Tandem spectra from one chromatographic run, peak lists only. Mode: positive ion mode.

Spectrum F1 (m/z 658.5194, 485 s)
Strong [20-100%]:
89.061 133.087 177.114 459.287
Medium [5-20%]:
134.091 221.143 460.291 658.516
Weak [0-5%]:
90.063 178.119 184.075 265.169 283.181 415.258

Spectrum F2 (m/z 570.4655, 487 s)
Strong [20-100%]:
89.061 133.088 177.114 371.233
Medium [5-20%]:
134.091 221.141 283.180 327.206 372.237 570.462
Weak [0-5%]:
178.119 195.126 239.152

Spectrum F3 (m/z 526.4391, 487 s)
Strong [20-100%]:
89.061 133.087 177.114 327.205
Medium [5-20%]:
134.089 221.142 239.150 283.179 328.209
Weak [0-5%]:
87.043 178.117 184.076

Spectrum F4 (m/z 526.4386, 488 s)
Strong [20-100%]:
89.061 133.088 177.115 327.207
Medium [5-20%]:
134.091 239.150 283.180 328.210
Weak [0-5%]:
195.125 221.143 337.210

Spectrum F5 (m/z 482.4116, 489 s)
Strong [20-100%]:
89.061 133.088 177.115 283.179
Medium [5-20%]:
134.091 195.127 239.153 284.183 337.209 480.556
Weak [0-5%]:
151.098

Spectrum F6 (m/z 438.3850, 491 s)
Strong [20-100%]:
89.060 133.087 177.114 239.151 240.157 337.206

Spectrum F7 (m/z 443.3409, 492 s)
Strong [20-100%]:
443.339
Medium [5-20%]:
175.018 231.078 337.209
Weak [0-5%]:
182.082

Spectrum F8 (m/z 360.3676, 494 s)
Strong [20-100%]:
91.055 268.305 360.367
Medium [5-20%]:
184.077 269.309

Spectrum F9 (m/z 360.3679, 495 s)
Strong [20-100%]:
91.055 268.304 360.368
Medium [5-20%]:
127.038 184.077 269.306

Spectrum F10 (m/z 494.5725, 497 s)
Strong [20-100%]:
494.573
Medium [5-20%]:
307.116 363.179
Weak [0-5%]:
104.108 184.074 251.050 364.180 441.213 491.341 492.562

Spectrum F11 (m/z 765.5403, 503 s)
Strong [20-100%]:
765.544
Medium [5-20%]:
184.076 365.112
Weak [0-5%]:
146.984 185.080 186.076 457.244 577.531 623.507 707.502 762.602

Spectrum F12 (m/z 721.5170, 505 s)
Strong [20-100%]:
721.516
Medium [5-20%]:
577.526
Weak [0-5%]:
133.090 184.074 306.286 365.115 504.310 578.536

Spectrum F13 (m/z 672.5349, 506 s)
Strong [20-100%]:
89.061 133.088 177.115 459.286
Medium [5-20%]:
134.090 184.075 221.140 371.231 415.259 460.294 672.534
Weak [0-5%]:
178.118 265.168 461.287 529.384

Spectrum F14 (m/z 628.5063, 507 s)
Strong [20-100%]:
89.060 133.087 177.115 415.260
Medium [5-20%]:
131.075 134.091 178.119 221.139 371.232 416.265 628.511
Weak [0-5%]:
327.206 625.048

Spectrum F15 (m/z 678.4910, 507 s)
Strong [20-100%]:
184.075 353.271 678.493
Medium [5-20%]:
350.265
Weak [0-5%]:
185.074 350.765 535.401

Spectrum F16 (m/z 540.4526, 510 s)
Strong [20-100%]:
89.061 133.087 177.114 327.206
Medium [5-20%]:
134.089 221.140 239.154 283.180 328.210 365.106
Weak [0-5%]:
195.126

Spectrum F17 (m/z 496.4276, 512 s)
Strong [20-100%]:
494.573
Medium [5-20%]:
89.061 133.087 283.177
Weak [0-5%]:
177.115

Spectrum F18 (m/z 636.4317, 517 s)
Strong [20-100%]:
495.411 496.410
Medium [5-20%]:
109.103 155.109 173.119 184.078 497.420
Weak [0-5%]:
85.101 341.304 633.463

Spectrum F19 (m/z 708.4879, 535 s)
Strong [20-100%]:
184.075
Medium [5-20%]:
185.079 365.107 708.488
Weak [0-5%]:
479.378

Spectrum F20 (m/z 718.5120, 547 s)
Strong [20-100%]:
184.075
Medium [5-20%]:
185.079 306.282 577.526 718.510
Weak [0-5%]:
307.290 578.530

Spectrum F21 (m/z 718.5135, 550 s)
Strong [20-100%]:
184.075 306.281 577.526
Medium [5-20%]:
185.080 578.527 718.507
Weak [0-5%]:
125.001 265.254 282.279 307.281 308.294 575.518

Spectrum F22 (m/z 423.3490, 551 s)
Strong [20-100%]:
423.350
Medium [5-20%]:
365.112
Weak [0-5%]:
203.053 421.298

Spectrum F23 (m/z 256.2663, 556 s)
Strong [20-100%]:
256.265
Medium [5-20%]:
69.070 70.064 83.089 84.081 97.101 238.256

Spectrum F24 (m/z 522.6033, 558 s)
Strong [20-100%]:
522.603
Medium [5-20%]:
184.074 520.586
Weak [0-5%]:
381.333

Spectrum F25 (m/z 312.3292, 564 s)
Strong [20-100%]:
312.330
Medium [5-20%]:
88.077

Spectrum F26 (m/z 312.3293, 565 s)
Strong [20-100%]:
312.329
Medium [5-20%]:
88.077
Weak [0-5%]:
85.102 310.310

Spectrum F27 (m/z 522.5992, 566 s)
Strong [20-100%]:
522.603
Medium [5-20%]:
184.072 520.585

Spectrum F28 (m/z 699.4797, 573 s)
Strong [20-100%]:
184.076 699.482
Medium [5-20%]:
365.113 505.344
Weak [0-5%]:
563.387

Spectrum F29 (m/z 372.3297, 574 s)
Strong [20-100%]:
130.066 148.076 372.330
Medium [5-20%]:
103.055 131.070 149.081
Weak [0-5%]:
105.039 115.054 131.051

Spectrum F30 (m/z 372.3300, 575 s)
Strong [20-100%]:
130.066 148.077 372.330
Medium [5-20%]:
103.054 149.080
Weak [0-5%]:
85.101 105.035 115.056 131.070

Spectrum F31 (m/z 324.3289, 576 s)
Strong [20-100%]:
324.329
Medium [5-20%]:
306.319
Weak [0-5%]:
307.320

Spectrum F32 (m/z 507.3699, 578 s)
Strong [20-100%]:
251.125 365.106 507.372
Medium [5-20%]:
185.040 195.103 203.055 313.272

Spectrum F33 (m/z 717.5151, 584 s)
Strong [20-100%]:
184.075 306.282 575.507 576.512 577.520
Medium [5-20%]:
117.090 307.284 313.276 365.110 389.256 447.293 448.301 505.341 563.374 578.528 621.432 679.463
Weak [0-5%]:
95.085 109.099 177.117 186.128 233.174 263.241 282.283 313.205 331.214 337.282 680.465

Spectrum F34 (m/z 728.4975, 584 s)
Strong [20-100%]:
184.075 339.292 728.502
Weak [0-5%]:
185.080 340.297 392.294 505.334

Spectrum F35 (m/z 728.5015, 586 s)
Strong [20-100%]:
184.075 339.293 728.502
Medium [5-20%]:
340.298
Weak [0-5%]:
185.078 392.294

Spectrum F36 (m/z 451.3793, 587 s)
Strong [20-100%]:
451.380
Weak [0-5%]:
184.074 449.203

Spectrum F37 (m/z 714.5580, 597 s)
Strong [20-100%]:
262.255 516.482 534.493
Medium [5-20%]:
250.256 263.258 272.262 280.265 517.485 518.495 535.499 575.506 696.545
Weak [0-5%]:
184.076 233.224 245.228 264.267 504.483 577.519 697.545

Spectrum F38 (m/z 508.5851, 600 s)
Strong [20-100%]:
508.586
Medium [5-20%]:
506.565
Weak [0-5%]:
80.949 184.073 270.317 365.108

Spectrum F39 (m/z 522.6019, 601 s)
Strong [20-100%]:
522.601
Medium [5-20%]:
520.586
Weak [0-5%]:
184.072 270.319 365.111 381.335 519.579

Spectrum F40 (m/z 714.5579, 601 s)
Strong [20-100%]:
262.255 516.478 575.505
Medium [5-20%]:
184.074 191.182 192.186 250.253 251.262 263.259 280.268 281.274 304.268 306.281 307.283 337.274 338.278 365.108 517.484 518.493 534.492 570.462 571.472 572.472 576.509 577.522 696.551 697.547
Weak [0-5%]:
504.482

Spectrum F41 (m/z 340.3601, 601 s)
Strong [20-100%]:
340.360
Medium [5-20%]:
88.076 338.344
Weak [0-5%]:
89.079 125.000 184.074 236.243 338.295

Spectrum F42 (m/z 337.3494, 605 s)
Strong [20-100%]:
81.072 86.060 95.085 109.101 123.116 184.073 236.242 320.325 337.351

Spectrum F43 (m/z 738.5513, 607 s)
Strong [20-100%]:
597.491 598.494 738.555
Medium [5-20%]:
184.075 306.282 599.498 601.522
Weak [0-5%]:
135.119 263.241 335.262

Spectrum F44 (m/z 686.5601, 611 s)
Strong [20-100%]:
250.254
Medium [5-20%]:
238.257 251.259 264.268 268.265 365.107 506.500 507.496 545.463 668.548
Weak [0-5%]:
184.076 239.255 252.267 256.265 269.269 488.492 490.492 669.546 683.439

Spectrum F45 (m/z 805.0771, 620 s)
Strong [20-100%]:
184.074 447.297
Medium [5-20%]:
115.077 117.091 157.104 157.124 175.135 185.079 186.123 233.175 331.214 387.239 389.254 505.335 563.381 564.387 621.424 622.429 679.461 680.468 737.511 795.560
Weak [0-5%]:
291.221 313.201 371.241 390.260 506.342 802.634

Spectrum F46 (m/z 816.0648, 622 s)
Strong [20-100%]:
184.075 816.068
Medium [5-20%]:
814.559
Weak [0-5%]:
117.093 185.078 447.292 505.339 563.381 621.420

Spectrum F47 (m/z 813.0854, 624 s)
Strong [20-100%]:
184.075
Medium [5-20%]:
185.078
Weak [0-5%]:
207.997 479.374

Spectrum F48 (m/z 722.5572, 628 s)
Strong [20-100%]:
722.557
Medium [5-20%]:
184.074
Weak [0-5%]:
185.076 365.111 479.378 539.526 560.497 719.499 719.689 720.000 720.495 720.596 721.006

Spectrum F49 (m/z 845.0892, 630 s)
Strong [20-100%]:
845.086
Medium [5-20%]:
843.576
Weak [0-5%]:
115.075 117.092 157.102 157.123 175.134 184.075 186.127 206.136 233.174 313.200 331.213 365.109 389.250 447.296 448.293 505.337 505.389 563.379 564.386 621.423 679.457 680.468 737.505 738.506 795.555 796.542

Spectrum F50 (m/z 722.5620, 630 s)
Strong [20-100%]:
184.074 538.519 539.525 557.528
Medium [5-20%]:
125.000 185.073 262.253 266.287 272.261 284.297 285.301 365.109 520.508 521.517 539.454 540.528 556.537 558.536 719.487 720.494 720.588 722.554
Weak [0-5%]:
544.506

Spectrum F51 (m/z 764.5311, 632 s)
Strong [20-100%]:
337.277 623.507 624.508
Medium [5-20%]:
184.075 203.179 262.255 338.278 625.511
Weak [0-5%]:
119.085 121.100 133.103 195.003 263.235 330.284 621.493 622.494

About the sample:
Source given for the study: food metagenome
Acquired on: maXis
Sample: method: C18 reverse phase UHPLC, ESI positive, Bruker maXis impact HD; food category: food_source_plant; extract: ethanol-water (19:1); setting: solid material, frozen; material: Hummus
Title: GFOP - Food - Beverage - Data set 1
